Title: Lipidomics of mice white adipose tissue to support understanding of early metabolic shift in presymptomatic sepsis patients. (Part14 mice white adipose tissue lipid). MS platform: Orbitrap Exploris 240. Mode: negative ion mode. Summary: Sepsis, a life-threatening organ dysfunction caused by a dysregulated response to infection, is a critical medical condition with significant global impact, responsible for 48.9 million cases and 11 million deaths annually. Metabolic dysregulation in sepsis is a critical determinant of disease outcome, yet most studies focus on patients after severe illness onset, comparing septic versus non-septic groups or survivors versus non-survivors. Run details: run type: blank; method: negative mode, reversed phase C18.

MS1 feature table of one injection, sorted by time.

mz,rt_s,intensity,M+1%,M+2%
735.520,130,4.8e5,38,12
265.148,130,4.7e5,17,-
277.184,130,3.8e5,15,-
291.200,130,3.3e5,19,-
309.174,130,2.4e5,-,-
802.094,130,1.7e5,48,-
248.900,130,1.6e5,-,-
508.876,130,1.6e5,-,-
357.014,130,1.5e5,28,-
620.122,130,1.4e5,-,-
997.810,130,1.3e5,57,-
870.082,130,1.2e5,-,-
943.420,130,1.2e5,-,-
343.994,130,1.1e5,-,-
903.385,130,1.1e5,49,-
643.184,130,1.0e5,-,-
421.226,130,9.0e5,29,-
339.200,130,8.8e5,20,-
297.153,130,7.2e5,23,-
672.137,130,4.9e5,33,-
365.246,130,3.8e5,17,-
293.179,130,2.9e5,-,-
683.504,130,2.8e5,48,-
740.124,130,2.4e5,30,-
320.886,130,2.1e5,-,-
751.513,130,1.6e5,-,-
734.523,130,1.5e5,-,-
1358.054,130,1.5e5,70,-
731.065,130,1.4e5,-,-
725.493,130,1.4e5,-,-
353.200,130,1.3e5,-,-
375.275,130,1.3e5,-,-
378.918,130,1.2e5,-,-
575.197,130,1.2e5,-,-
724.458,130,1.1e5,-,-
787.426,130,1.1e5,-,-
417.244,131,5.8e5,24,10
429.195,131,4.1e5,25,-
495.221,131,2.7e5,28,-
305.215,131,2.0e5,17,-
513.226,131,2.0e5,-,-
688.110,131,1.3e5,-,-
373.045,132,5.5e5,31,16
803.396,132,3.3e5,55,70
225.008,132,1.1e5,-,-
464.163,132,1.0e6,27,-
429.266,132,3.0e5,-,-
431.032,132,2.1e5,44,-
458.127,133,5.7e5,26,-
859.345,133,3.4e5,72,49
221.025,133,3.2e5,-,-
477.141,133,2.1e5,-,-
449.043,133,1.8e5,-,-
467.163,133,1.3e5,-,-
586.820,133,1.1e5,-,-
299.026,134,1.1e6,-,-
494.105,134,1.1e6,22,11
584.078,134,9.4e5,54,40
452.139,134,3.8e5,32,-
1043.172,134,3.5e5,88,86
300.026,134,2.6e5,-,-
513.117,134,2.5e5,-,-
488.116,134,2.1e5,-,-
225.897,134,2.0e5,-,-
301.023,134,1.8e5,-,-
517.240,134,1.7e5,-,-
203.074,134,1.5e5,-,-
515.114,134,1.5e5,-,-
381.106,134,1.4e5,-,-
489.246,134,1.2e5,-,-
532.150,134,1.0e5,-,-
666.005,134,1.1e6,57,36
680.057,134,5.4e5,52,40
655.063,134,3.5e5,64,-
717.104,134,2.7e5,60,40
365.884,134,1.5e5,-,-
502.137,134,1.4e5,-,-
346.018,134,1.1e5,-,-
672.027,135,5.2e5,-,-
215.868,135,3.8e5,-,-
591.118,135,3.7e5,-,-
493.242,135,2.7e5,29,-
610.041,135,2.5e5,-,-
299.002,135,2.0e5,-,-
642.015,135,1.8e5,47,89
612.040,135,1.6e5,-,-
609.056,135,1.3e5,-,-
620.071,135,1.3e5,-,-
653.981,135,1.3e5,45,-
321.904,135,1.2e5,-,-
645.947,136,8.3e5,49,95
785.092,136,6.9e5,66,-
707.076,136,3.2e5,57,71
649.942,136,3.0e5,40,-
623.090,136,2.7e5,51,34
600.014,136,1.5e5,46,-
663.000,136,1.5e5,-,-
631.986,136,1.4e5,-,-
633.982,136,1.1e5,56,-
711.071,136,1.1e5,-,-
652.105,136,5.2e5,51,-
816.021,136,5.0e5,71,50
256.955,136,4.8e5,-,-
734.095,136,3.0e5,69,48
257.819,136,1.2e5,-,-
787.065,137,8.9e5,67,52
447.064,137,8.9e5,35,22
797.961,137,4.0e5,59,56
683.056,137,3.8e5,45,30
795.964,137,3.6e5,64,-
341.049,137,2.5e5,17,-
701.981,137,2.5e5,52,65
229.874,137,1.9e5,-,-
661.001,137,1.8e5,-,-
700.020,137,1.7e5,52,71
229.920,137,1.7e5,-,-
710.046,137,1.4e5,-,-
261.892,137,1.3e5,-,-
537.114,137,1.2e5,53,-
573.087,137,1.2e5,-,-
231.917,137,1.1e5,-,-
681.096,137,1.1e5,-,-
489.829,137,1.1e5,-,-
653.080,138,1.1e6,49,34
682.035,138,6.2e5,29,23
663.973,138,5.7e5,41,33
661.976,138,4.5e5,53,-
221.842,138,3.9e5,-,-
691.952,138,2.9e5,51,99
217.865,138,2.4e5,-,-
255.822,138,1.3e5,-,-
209.834,138,1.3e5,-,-
204.974,138,1.1e5,-,-
234.761,138,1.4e5,-,-
610.062,140,3.1e5,-,-
645.991,141,6.5e5,43,55
201.071,141,5.8e5,-,-
551.011,141,5.8e5,41,54
371.066,141,3.7e5,-,-
227.492,141,2.8e5,-,-
1051.169,141,2.7e5,-,-
620.091,141,2.6e5,-,-
604.043,141,2.6e5,-,-
546.132,141,1.9e5,-,-
608.987,142,1.1e6,55,64
594.014,142,1.1e6,42,-
533.118,142,8.0e5,51,40
203.074,142,7.3e5,-,-
417.071,142,6.8e5,-,-
591.137,142,6.3e5,52,-
948.197,142,6.1e5,82,-
544.039,142,5.6e5,39,-
947.196,142,5.4e5,-,-
656.020,142,4.7e5,66,-
627.067,142,4.2e5,-,-
552.087,142,3.8e5,-,-
664.997,142,3.5e5,-,-
418.072,142,3.3e5,-,-
612.059,142,3.2e5,-,-
628.068,142,2.9e5,62,-
227.496,142,2.6e5,-,-
593.097,142,2.3e5,-,-
255.771,142,1.7e5,-,-
1012.127,142,1.2e6,89,94
583.986,142,1.0e6,48,-
645.072,142,4.8e5,58,-
551.147,142,4.2e5,-,-
974.153,142,3.7e5,-,-
613.001,142,2.5e5,-,-
665.993,143,4.3e5,-,-
619.016,143,3.8e5,60,48
621.091,143,2.6e5,-,-
1017.123,143,2.3e5,-,-
1022.155,144,7.8e5,90,64
568.088,144,1.6e5,-,-
569.086,144,1.3e5,-,-
1052.166,144,1.2e5,-,-
816.021,145,2.1e5,-,-
627.949,145,1.9e5,-,-
702.024,145,1.7e5,-,-
681.968,145,1.4e5,-,-
729.995,145,1.4e5,-,-
635.981,145,1.1e6,35,16
652.044,145,1.0e6,57,28
595.096,145,1.0e6,45,31
795.964,145,1.0e6,64,92
787.065,145,9.6e5,73,58
805.993,145,7.9e5,74,74
799.959,145,5.7e5,40,-
785.093,145,5.0e5,61,-
445.083,145,3.4e5,-,-
1058.131,145,3.4e5,85,89
707.075,145,3.2e5,64,85
629.988,145,3.1e5,-,-
640.017,145,2.8e5,-,-
666.095,145,2.5e5,-,-
691.997,145,2.4e5,-,-
637.142,145,2.4e5,-,-
1068.162,145,2.2e5,-,-
1070.159,145,2.1e5,-,-
711.071,145,2.0e5,-,-
446.085,145,1.8e5,-,-
654.992,145,1.7e5,-,-
734.095,145,1.7e5,53,66
1086.145,145,1.6e5,-,-
683.965,145,1.5e5,-,-
693.995,145,1.5e5,-,-
614.020,145,1.5e5,-,-
648.036,145,1.4e5,-,-
571.111,145,1.3e5,-,-
1096.174,145,1.3e5,-,-
646.040,145,1.2e5,-,-
656.989,145,1.1e5,-,-
680.057,146,8.5e5,52,44
663.996,146,5.6e5,-,-
656.067,146,3.8e5,52,64
373.045,146,2.3e5,-,-
668.033,146,1.2e5,-,-
225.897,147,2.0e5,-,-
210.950,148,6.0e5,-,-
492.109,149,1.2e5,-,-
299.002,149,1.8e5,-,-
493.242,150,2.0e5,-,-
547.092,151,3.4e5,46,-
566.017,151,2.9e5,41,48
555.988,151,1.9e5,-,-
557.985,151,1.7e5,35,26
576.046,151,1.2e5,41,18
341.049,151,2.7e5,-,-
209.834,152,1.9e5,-,-
257.819,152,1.5e5,-,-
711.074,153,1.2e5,53,53
729.995,153,1.8e5,71,89
700.021,153,1.2e5,63,73
261.892,154,1.5e5,-,-
230.766,154,1.4e5,-,-
263.889,155,1.0e5,-,-
625.984,156,7.6e5,43,61
615.955,156,6.7e5,49,93
636.012,156,2.5e5,42,31
619.950,156,2.2e5,29,-
579.061,156,1.4e5,44,48
502.138,156,1.3e5,-,-
605.927,156,1.2e5,47,109
468.150,157,2.8e5,32,60
504.128,157,2.3e5,27,92
555.988,157,2.1e5,29,76
547.092,158,2.7e5,38,-
566.017,158,2.2e5,37,49
672.026,159,4.0e5,-,-
671.029,159,2.7e5,-,-
680.057,159,2.3e5,56,36
229.874,160,1.7e5,-,-
205.840,161,4.9e5,-,-
671.099,161,4.4e5,65,53
805.992,161,1.6e5,58,86
787.065,161,1.2e5,67,68
795.963,161,1.1e5,65,-
207.837,161,5.2e5,-,-
797.961,161,1.2e5,57,64
215.868,162,3.8e5,-,-
231.918,163,1.3e5,-,-
221.842,163,4.6e5,-,-
229.920,163,2.0e5,-,-
219.892,166,1.1e5,-,-
239.949,167,1.4e5,-,-
547.092,167,1.2e5,36,-
217.866,168,2.8e5,-,-
663.995,168,1.8e5,-,-
303.939,168,1.6e5,-,-
204.974,168,1.5e5,-,-
670.028,168,9.7e5,52,69
651.103,168,7.7e5,46,35
659.999,168,4.2e5,51,93
680.057,168,4.0e5,64,38
255.822,169,1.6e5,-,-
207.976,169,1.1e5,-,-
221.889,170,1.0e5,-,-
219.845,171,6.8e5,-,-
769.995,173,9.1e5,62,-
760.023,173,2.8e5,-,-
741.011,173,2.1e5,-,-
310.931,173,1.3e5,-,-
796.028,174,7.3e5,-,-
804.058,174,6.2e5,-,-
730.119,174,5.8e5,-,-
757.025,174,5.2e5,71,-
793.110,174,3.1e5,67,72
768.053,174,2.2e5,-,-
738.079,175,5.3e5,75,32
680.159,175,4.6e5,-,-
699.124,175,3.5e5,65,-
1270.226,175,3.3e5,-,-
771.992,175,1.1e6,51,-
635.150,175,1.0e6,46,40
225.025,175,7.6e5,-,-
740.013,175,7.5e5,-,-
203.074,175,6.7e5,-,-
709.078,175,6.0e5,53,-
201.071,175,5.4e5,-,-
758.073,175,4.9e5,-,-
433.102,175,4.2e5,-,-
774.989,175,3.7e5,-,-
733.024,175,3.6e5,-,-
776.106,175,3.3e5,74,-
372.901,175,3.2e5,-,-
357.085,175,2.5e5,-,-
570.847,175,2.2e5,-,-
1307.206,175,2.1e5,-,-
320.886,175,2.1e5,-,-
771.065,175,1.6e5,-,-
299.043,176,8.6e5,-,-
1271.230,176,5.0e5,-,-
672.149,176,4.4e5,36,-
743.052,176,3.3e5,-,-
359.083,176,3.2e5,-,-
699.049,176,2.7e5,-,-
689.137,176,2.6e5,-,-
232.764,176,2.5e5,-,-
502.859,176,2.4e5,-,-
227.496,176,2.2e5,-,-
700.049,176,2.2e5,-,-
253.773,176,1.5e5,-,-
649.126,177,1.1e6,34,-
759.021,177,5.3e5,-,-
822.063,177,3.6e5,77,-
317.072,177,3.5e5,-,-
806.057,177,3.2e5,60,-
769.129,177,3.1e5,76,-
761.029,177,2.7e5,-,-
315.057,177,2.6e5,-,-
690.138,177,1.9e5,-,-
255.770,177,1.4e5,-,-
775.105,177,4.2e5,-,-
797.027,177,3.3e5,72,-
581.140,177,2.6e5,-,-
775.989,177,2.5e5,-,-
741.012,177,2.1e5,-,-
773.990,178,6.8e5,-,-
805.058,178,3.4e5,-,-
697.127,178,2.9e5,-,-
814.033,178,2.6e5,-,-
743.135,178,1.9e5,-,-
794.030,179,8.5e5,58,-
745.114,179,5.6e5,62,55
742.051,179,5.3e5,-,-
732.023,179,4.8e5,-,-
752.080,179,3.2e5,71,-
741.135,179,2.9e5,-,-
655.068,179,2.7e5,63,47
812.034,179,2.6e5,-,-
767.154,179,2.3e5,41,-
836.076,179,1.4e5,-,-
1137.288,179,1.1e5,-,-
991.419,179,4.0e5,83,63
767.053,179,2.3e5,60,64
975.449,179,1.1e5,-,-
838.075,180,1.5e5,-,-
632.181,180,1.0e5,-,-
518.143,181,1.1e6,25,101
502.223,181,8.8e5,28,-
473.270,181,6.5e5,26,-
729.995,181,3.7e5,45,59
522.137,181,3.3e5,27,-
445.275,181,2.6e5,-,-
711.072,181,2.5e5,55,46
570.211,181,2.5e5,-,-
457.298,181,1.7e5,-,-
299.026,181,1.6e5,-,-
486.159,181,3.3e5,25,-
631.078,181,2.9e5,57,61
480.170,181,2.2e5,-,-
709.094,181,1.8e5,-,-
505.172,181,1.7e5,-,-
935.356,181,1.6e5,82,61
294.885,181,1.2e5,-,-
742.017,181,1.2e5,-,-
560.182,181,1.2e5,-,-
505.051,182,3.5e5,52,33
954.281,182,3.2e5,82,97
384.161,182,2.7e5,23,-
964.310,182,2.1e5,80,61
791.123,182,2.0e5,68,-
355.158,182,1.4e5,-,-
431.033,182,1.4e5,-,-
321.904,182,1.3e5,-,-
641.107,183,4.0e5,-,-
373.045,183,2.3e5,-,-
643.105,183,1.7e5,-,-
426.103,183,1.4e5,-,-
428.100,183,1.2e5,-,-
374.132,183,1.1e5,-,-
467.190,183,1.1e5,-,-
416.074,183,7.4e5,18,97
420.068,183,1.8e5,26,-
219.892,183,1.5e5,-,-
221.889,183,1.4e5,-,-
476.086,183,1.1e5,-,-
489.829,183,1.1e5,-,-
719.966,184,1.2e5,62,94
